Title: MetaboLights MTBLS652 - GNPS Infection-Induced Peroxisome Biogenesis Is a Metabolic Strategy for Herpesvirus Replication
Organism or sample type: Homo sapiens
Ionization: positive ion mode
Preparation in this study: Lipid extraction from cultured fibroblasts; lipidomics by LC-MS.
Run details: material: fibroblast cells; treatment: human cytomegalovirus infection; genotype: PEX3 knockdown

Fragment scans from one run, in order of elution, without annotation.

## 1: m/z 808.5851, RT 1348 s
# m/z	intensità
339.2011	5
352.3311	4
447.2235	2
478.3688	7
496.2258	5
504.2688	57
506.2514	3
522.0727	37
522.6410	5
524.4088	10
526.2656	63
544.1921	21
552.3123	7
570.2430	16
577.3892	3
603.1978	3
624.2210	8
625.0046	5
625.5143	12
667.2664	2
747.1501	12
748.0675	100
748.5867	28
749.1382	36
749.6850	3
754.4479	2
764.9665	2
790.3719	3

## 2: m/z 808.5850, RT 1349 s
# m/z	intensità
269.2136	3
356.8615	4
369.1187	2
386.9909	3
478.0856	29
487.8310	4
504.3199	41
506.1299	3
522.1404	48
523.2632	6
524.0568	18
526.2237	72
544.2009	20
552.0306	10
552.7295	7
569.6897	3
570.3369	16
577.1142	3
619.4220	5
624.1094	16
625.4389	20
653.2123	3
690.2100	11
691.3909	5
719.3321	3
748.0723	100
749.2358	83
789.6122	11

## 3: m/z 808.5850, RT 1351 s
# m/z	intensità
327.3180	4
339.3250	4
454.0915	7
467.2386	5
475.2010	7
478.1799	13
496.2141	12
504.2167	56
522.1581	67
524.0468	29
526.2316	83
541.9766	6
544.0947	19
552.1520	18
570.1158	3
577.5494	8
622.4257	4
624.4252	8
625.1751	32
653.9677	6
679.6241	3
690.4316	13
727.2462	3
731.0651	8
748.2528	100
749.1202	58
773.6674	4
789.3859	7

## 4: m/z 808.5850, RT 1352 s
# m/z	intensità
347.3881	5
402.9938	4
440.0363	3
478.2585	12
501.8022	6
504.2400	37
506.5135	5
521.7617	24
522.2840	41
524.0509	34
526.2586	60
544.3298	10
551.9975	7
570.2159	15
577.2878	7
602.1688	4
623.2871	12
624.2818	24
625.2606	33
631.3710	3
721.4017	4
726.4544	3
726.9763	7
748.1852	100
749.2078	96
772.6486	6
790.1901	6
798.5991	7

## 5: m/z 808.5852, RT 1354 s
# m/z	intensità
447.3486	4
478.2675	13
495.8078	5
496.3091	5
502.1641	3
504.2641	27
506.2231	13
522.1942	42
524.2355	28
526.2127	62
542.0732	5
544.4082	16
552.1693	10
569.9896	4
577.4008	2
624.0832	17
625.1145	8
625.6354	5
690.2394	5
691.2278	7
708.2507	3
720.4754	6
747.4117	8
748.2259	100
749.2452	57
774.5886	3
784.2759	6
790.3783	8

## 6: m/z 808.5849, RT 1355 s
# m/z	intensità
462.2834	2
478.1498	12
494.2102	2
496.3932	6
504.2045	35
506.3581	8
522.1491	25
522.7171	2
523.7421	4
524.2583	21
526.2073	60
544.0126	13
552.5410	2
570.0807	8
622.8789	3
624.3369	23
625.4794	27
649.0020	4
667.4390	4
690.4020	5
691.1262	3
694.8337	7
747.1716	13
748.1302	100
748.8024	22
749.3820	34
790.2523	9
790.7914	2

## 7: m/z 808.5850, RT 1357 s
# m/z	intensità
341.3000	1
434.5345	2
476.7919	2
478.2414	11
496.2636	3
504.1669	33
506.1968	9
521.5156	3
522.1730	19
524.2890	39
526.2266	37
542.4950	3
543.7761	5
552.0610	6
570.1879	5
577.4570	3
623.4288	4
624.3883	11
625.3405	14
665.5405	2
667.3418	8
744.2096	2
747.1801	7
748.0743	100
748.6032	10
749.3867	60
761.6562	3
790.4328	10

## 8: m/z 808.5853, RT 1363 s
# m/z	intensità
350.2502	2
468.1355	6
478.1641	9
492.1607	3
496.3093	7
504.1985	18
504.7365	9
506.1979	17
522.2620	25
524.2442	50
526.0909	31
544.0632	9
552.2732	11
570.3268	12
580.3259	3
591.5704	4
623.4641	2
624.4168	14
625.3347	12
633.1572	3
667.1575	5
690.0648	3
705.9167	3
707.9861	5
720.4918	4
748.1354	100
749.1771	58
774.1163	2

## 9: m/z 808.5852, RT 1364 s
# m/z	intensità
339.0471	3
467.1139	2
478.2067	9
504.3434	41
506.1460	11
522.1364	20
522.6490	6
524.1531	42
526.1329	23
544.5393	6
549.5478	2
552.1003	21
564.3806	3
601.2812	2
602.2855	2
603.8000	3
606.2232	3
624.1430	22
624.9432	19
625.5368	20
689.3726	3
720.2241	3
727.0000	2
747.2022	16
748.2119	100
749.2440	75
785.7743	3
790.2206	3

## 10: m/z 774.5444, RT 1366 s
# m/z	intensità
292.2141	10
385.0938	24
390.1373	100
633.1245	1
756.2109	11

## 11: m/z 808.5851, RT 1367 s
# m/z	intensità
450.1151	3
466.3727	3
478.3360	11
503.9854	8
504.5437	4
506.1169	21
522.2239	42
524.1564	38
526.2012	21
544.2836	5
552.2414	6
562.8679	4
570.4109	5
577.3965	5
601.2864	3
624.2719	4
625.1895	19
625.8660	4
666.4908	8
667.2642	15
690.0775	12
694.4207	6
697.3824	3
720.7673	8
721.2823	2
748.1486	100
749.1516	94
790.3832	4

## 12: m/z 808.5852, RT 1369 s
# m/z	intensità
321.2070	4
364.3780	3
369.2121	4
419.3378	6
469.0355	9
478.2515	7
496.3302	9
504.1932	14
506.0188	25
522.2617	33
524.2153	71
526.2965	22
542.1711	4
544.2543	12
552.1404	17
552.9691	4
570.2466	5
623.3265	14
624.1957	14
625.2255	25
667.7019	4
678.1636	6
680.5503	4
733.2847	4
747.1310	24
748.2380	100
749.2461	67
790.4890	14

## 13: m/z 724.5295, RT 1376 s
# m/z	intensità
266.1659	28
330.2074	4
361.1267	13
364.1142	100
390.1466	28
581.0834	2
665.0834	3
706.4167	2

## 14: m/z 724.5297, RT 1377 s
# m/z	intensità
266.1667	5
361.3333	7
364.0941	100
366.7500	6
582.7836	18
595.4199	25
688.1667	5
706.4564	12

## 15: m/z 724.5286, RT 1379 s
# m/z	intensità
266.1220	21
361.0826	14
364.2343	100
576.5000	8
706.2500	4

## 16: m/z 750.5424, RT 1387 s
# m/z	intensità
266.3213	2
292.3306	7
361.2152	14
362.0953	3
364.1886	8
365.2819	10
366.0323	5
385.0988	2
386.1848	4
387.2792	2
390.0877	100
464.1391	1
609.1664	72
732.2154	17

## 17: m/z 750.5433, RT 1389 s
# m/z	intensità
292.2037	6
361.1807	14
364.1833	5
365.1351	3
366.0191	3
386.1913	2
387.2444	2
388.1756	1
390.0730	100
609.1659	40
609.7104	4
732.2360	9

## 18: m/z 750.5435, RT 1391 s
# m/z	intensità
292.2499	8
361.0881	15
364.2429	4
365.2385	2
366.2211	2
387.2760	1
388.1418	1
389.3484	2
390.1151	100
609.1689	24
609.7115	2
732.2065	8

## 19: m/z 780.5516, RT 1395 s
# m/z	intensità
478.5457	1
497.9959	2
500.0319	1
528.5834	2
597.4020	7
625.0997	3
639.2416	100
639.8003	8
720.7542	13
721.3528	34
763.0366	3

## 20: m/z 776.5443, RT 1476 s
# m/z	intensità
292.3210	2
361.2692	2
364.1299	6
387.2226	7
388.1144	1
390.0874	33
413.2285	3
416.1331	12
418.1523	4
591.2650	100
591.7894	3
635.3959	3
758.3517	5

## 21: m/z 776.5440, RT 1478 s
# m/z	intensità
292.2201	5
343.1981	1
361.0175	2
364.0761	17
387.1773	14
388.1634	1
390.0694	56
413.4323	3
416.2179	14
418.2169	7
538.0911	2
591.2877	100
591.8558	3
634.4620	2
635.2534	2
733.2945	1
758.4304	9

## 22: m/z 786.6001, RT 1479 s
# m/z	intensità
257.8712	2
264.1913	3
349.7022	3
397.9438	3
445.3588	4
461.2039	3
477.5000	1
498.2032	4
499.9750	7
504.2809	100
522.3151	51
529.2486	4
546.4167	1
601.4167	2
603.5099	8
616.3315	3
645.3519	12
705.1643	7
725.2517	6
726.2938	18
727.2349	2
743.1310	5

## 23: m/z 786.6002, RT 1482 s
# m/z	intensità
439.3153	2
447.8390	2
486.8667	1
491.2150	3
497.4186	2
504.1953	100
522.1315	59
529.3481	1
603.2463	11
643.3376	1
645.1450	5
653.7863	1
726.1504	2
726.9728	2
743.2665	2

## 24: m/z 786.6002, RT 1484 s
# m/z	intensità
446.5113	2
448.2086	1
476.2047	4
490.3425	1
504.2244	100
522.1408	75
524.1768	1
529.1937	3
603.3760	20
725.3029	2
726.4544	3
727.3630	1
768.1456	1

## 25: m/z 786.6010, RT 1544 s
# m/z	intensità
444.9923	1
476.3830	1
496.1910	2
504.1564	100
504.7808	3
522.2062	64
548.2078	2
550.6937	1
603.1775	15
727.5241	1

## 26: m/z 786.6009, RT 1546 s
# m/z	intensità
367.8287	1
445.2112	4
478.0999	6
496.1118	1
504.1612	100
522.1270	78
522.7627	1
530.3784	1
547.5146	2
548.3657	3
550.0523	3
550.6310	1
602.7335	3
603.3458	20
622.7774	2

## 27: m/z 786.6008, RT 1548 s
# m/z	intensità
444.8994	1
475.8900	1
496.1940	2
504.1444	100
506.1664	1
521.6321	8
522.2518	61
530.3102	3
550.1484	2
587.4625	1
603.4005	12
643.2552	1
768.3098	2

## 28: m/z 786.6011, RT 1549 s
# m/z	intensità
320.9031	1
476.0604	11
478.2337	1
496.0735	5
504.1454	100
504.9185	5
521.6550	1
522.1976	78
523.9374	1
530.2927	2
547.8513	2
602.3434	2
603.0560	1
603.6453	5
645.3906	1
719.7272	1
743.2201	3

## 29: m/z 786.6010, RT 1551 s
# m/z	intensità
448.7128	3
478.1781	5
496.0410	5
504.1877	100
516.2098	2
521.0268	4
522.1960	92
524.3364	2
529.9927	4
548.2838	5
577.0408	3
603.4109	11
725.7921	1
727.1144	1
743.4478	2

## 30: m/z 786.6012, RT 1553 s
# m/z	intensità
404.9769	1
448.2294	1
476.4384	2
478.3179	3
502.5114	7
504.2293	100
522.1281	89
522.8459	2
524.1450	2
530.3108	3
548.2825	3
550.1449	2
577.4598	1
603.3251	18
645.2302	1
705.9559	2
727.1638	1

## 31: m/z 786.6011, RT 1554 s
# m/z	intensità
248.2534	4
444.9114	1
476.4845	2
478.1789	12
495.8337	2
502.1687	3
503.5932	4
504.2179	100
522.1820	77
530.3601	7
548.1887	7
576.4542	2
603.2662	16
644.6545	2
767.6964	3

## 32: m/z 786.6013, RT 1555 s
# m/z	intensità
445.0894	4
475.6850	2
478.3543	6
496.2698	12
502.1983	5
503.7187	9
504.2323	100
506.1554	5
521.5604	9
522.1581	68
524.1882	2
530.2121	12
548.1392	7
550.3693	6
603.1970	19
617.4520	3
643.9841	1
741.2542	5

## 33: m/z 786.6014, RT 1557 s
# m/z	intensità
475.9662	4
478.1648	4
496.4659	2
504.2300	100
522.1089	85
524.0839	3
529.8198	3
530.4250	2
548.1935	11
550.1746	4
577.3972	2
602.8425	3
603.4099	5
641.4668	1
645.2059	3
705.2111	3
750.8792	3
751.9656	2

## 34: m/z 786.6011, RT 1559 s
# m/z	intensità
309.2285	3
475.9448	8
478.2529	15
496.2866	13
501.7525	1
502.3617	1
504.1501	100
506.1670	1
522.1631	73
523.9800	2
524.4979	5
529.9691	10
532.3463	4
548.2175	10
550.4471	3
603.1622	15
768.8585	1

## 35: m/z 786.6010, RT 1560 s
# m/z	intensità
339.0785	1
478.2641	4
494.3975	2
496.2617	5
502.1024	19
504.1891	100
506.2625	12
520.4230	1
521.7524	8
522.2569	49
524.3998	3
530.0337	10
530.5539	3
532.2144	4
547.8212	6
548.3425	11
550.1695	5
603.1443	6
603.9737	3

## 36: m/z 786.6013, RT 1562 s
# m/z	intensità
299.3513	2
476.3040	4
478.0900	6
478.8050	1
495.9126	8
502.2278	24
504.1861	100
506.3987	8
522.2214	57
524.2841	7
530.2595	9
547.9926	9
603.3314	11

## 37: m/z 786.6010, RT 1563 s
# m/z	intensità
474.2920	2
478.1654	4
496.2213	4
502.1844	16
504.1788	100
506.3455	5
522.1551	36
524.1628	9
530.3123	5
532.0773	1
547.8367	2
548.3759	4
550.1042	3
603.4506	2
615.2008	2
632.3732	2
644.0897	1
644.6657	3
739.9330	2

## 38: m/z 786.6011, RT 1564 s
# m/z	intensità
443.8208	2
450.0858	3
477.9576	9
478.4745	10
494.0192	3
496.1637	5
502.2321	24
504.2389	100
505.6780	8
506.2488	6
522.2515	77
523.9179	7
524.4325	9
530.2987	11
531.9697	2
548.0229	6
550.1702	7
601.2560	2
603.1480	38
603.7713	2
604.5990	3
644.5822	5
714.2409	7

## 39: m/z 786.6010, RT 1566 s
# m/z	intensità
442.9861	3
445.3799	7
476.1957	7
478.1564	24
494.1826	2
496.1138	16
502.2287	23
504.1778	100
506.2337	16
520.1740	2
521.4366	1
522.2088	69
524.2552	24
530.1213	21
548.1478	14
550.1206	2
603.3699	22
611.0154	2
697.2187	1
763.8532	2
767.8085	4
768.7668	1

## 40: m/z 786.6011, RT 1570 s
# m/z	intensità
443.2682	8
445.3164	3
447.3872	1
476.2456	2
478.2817	8
496.3075	3
501.9947	32
504.1672	100
506.1299	15
506.7208	1
518.2860	1
519.9797	2
522.1086	55
524.1497	22
530.2438	13
532.3311	2
548.2485	17
550.1618	1
603.2458	10
625.1306	3
645.3882	2
652.7279	1
740.1569	3
742.9852	3

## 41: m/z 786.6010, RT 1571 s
# m/z	intensità
407.3800	1
445.1093	3
476.2307	1
478.2592	35
502.1025	29
504.2595	100
506.3741	36
519.8323	13
522.2713	72
523.2270	3
524.2529	18
530.2258	14
532.3065	3
548.1566	34
550.5895	2
603.2858	14
726.1747	2
727.6979	1
740.3837	2

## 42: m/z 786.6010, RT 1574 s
# m/z	intensità
478.1848	14
480.7485	1
496.2263	6
502.1830	27
504.1785	100
506.2556	28
519.8370	2
522.1906	63
524.2321	43
530.3024	10
547.5851	2
548.4008	12
550.4005	3
603.2503	28
644.6459	2
645.7211	2
658.0165	4
740.1168	4

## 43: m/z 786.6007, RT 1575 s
# m/z	intensità
340.2563	1
443.1327	1
478.1714	12
494.1182	6
496.1818	1
502.0264	29
504.3079	100
506.3223	17
519.9287	10
522.1834	45
523.6691	2
524.2234	14
529.8146	2
530.3510	14
532.2970	8
548.3251	9
549.9911	3
601.2587	1
603.3655	11
638.3270	6
645.4622	1
739.3555	5
740.3397	3
741.1316	1

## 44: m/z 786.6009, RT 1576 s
# m/z	intensità
327.3963	3
334.8967	3
443.3189	2
445.0755	7
478.1701	6
494.0594	1
496.3260	9
502.1386	26
504.2121	100
506.2365	24
519.8521	4
522.0822	62
522.7466	2
524.1947	36
530.4179	10
532.1883	5
548.2045	13
601.4496	2
603.1359	15
603.7730	1
643.5576	2
644.7919	4

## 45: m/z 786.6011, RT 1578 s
# m/z	intensità
471.1237	3
478.1832	7
496.3013	6
502.2013	23
504.1729	100
506.3289	18
519.3880	3
522.1894	66
524.2080	7
530.3486	7
532.4717	5
548.2184	12
577.2654	1
603.3550	21

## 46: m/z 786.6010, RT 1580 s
# m/z	intensità
443.0002	3
448.1886	4
471.3388	7
478.3804	6
496.0010	7
502.2006	70
504.1349	100
506.2706	23
520.0099	8
522.1629	92
524.1019	31
524.6271	2
530.2527	17
532.1663	2
542.8417	7
548.0444	6
603.1973	22
623.2972	1
644.0125	1
727.0625	2

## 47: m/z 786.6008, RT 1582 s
# m/z	intensità
382.8134	2
478.3485	12
496.2405	2
502.1649	37
504.1715	100
506.1734	9
520.3193	4
522.1807	58
524.1155	30
529.8430	3
530.3816	18
532.0884	2
547.9696	13
601.7229	2
603.3239	6
604.0089	1
644.3487	3
655.6886	3
726.5187	1
740.2081	2
768.3456	3

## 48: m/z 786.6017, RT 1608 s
# m/z	intensità
323.1743	4
429.1656	4
447.2225	3
448.0817	4
476.2514	2
478.2867	6
502.1425	100
504.1459	67
504.8342	4
506.3424	41
520.2181	5
522.1537	60
523.8386	23
524.4191	36
530.1174	13
547.1246	2
548.0432	9
566.1198	1
578.0708	2
601.4042	4
629.7301	3
630.6379	6
645.0356	7
667.2864	1
669.4074	3
699.5087	7
739.9600	3
768.2325	2

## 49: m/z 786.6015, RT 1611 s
# m/z	intensità
369.4517	2
445.1792	3
448.3385	3
462.6946	2
476.2044	3
495.8113	10
496.6758	7
502.0884	100
504.0151	75
504.5384	33
506.2012	54
519.7500	5
520.3694	9
522.0089	30
522.5858	12
524.1849	100
530.0540	15
530.6375	3
548.3014	12
603.4171	13
618.9319	4
630.3575	2
675.7841	3
699.2177	5
733.4544	2
739.6367	3
743.0998	4
767.7640	6

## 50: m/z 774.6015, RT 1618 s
# m/z	intensità
308.9224	6
312.8948	6
390.2415	4
436.4330	5
478.3085	22
490.7514	3
491.9461	21
492.5037	26
496.1915	11
504.1326	72
504.7612	3
508.1681	8
509.7448	11
510.2991	52
518.2190	33
522.1109	20
536.0519	29
536.6932	7
591.3915	13
605.6616	6
620.6530	5
629.6532	6
630.3964	9
631.3090	17
632.2894	100
633.2181	22
713.1836	4
731.1328	76

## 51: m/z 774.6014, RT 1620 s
# m/z	intensità
313.3481	4
339.0422	7
390.1192	6
436.3486	5
462.1573	3
464.3096	7
478.2751	22
492.1760	43
492.6917	3
504.1926	56
510.1636	53
518.1010	29
522.1450	27
536.1248	48
550.0522	13
577.3395	4
590.8471	6
591.4564	8
604.4346	7
605.4075	5
630.3763	31
631.3056	17
632.2744	100
633.4179	22
703.4852	4
731.1459	32
737.8961	9
756.5699	5
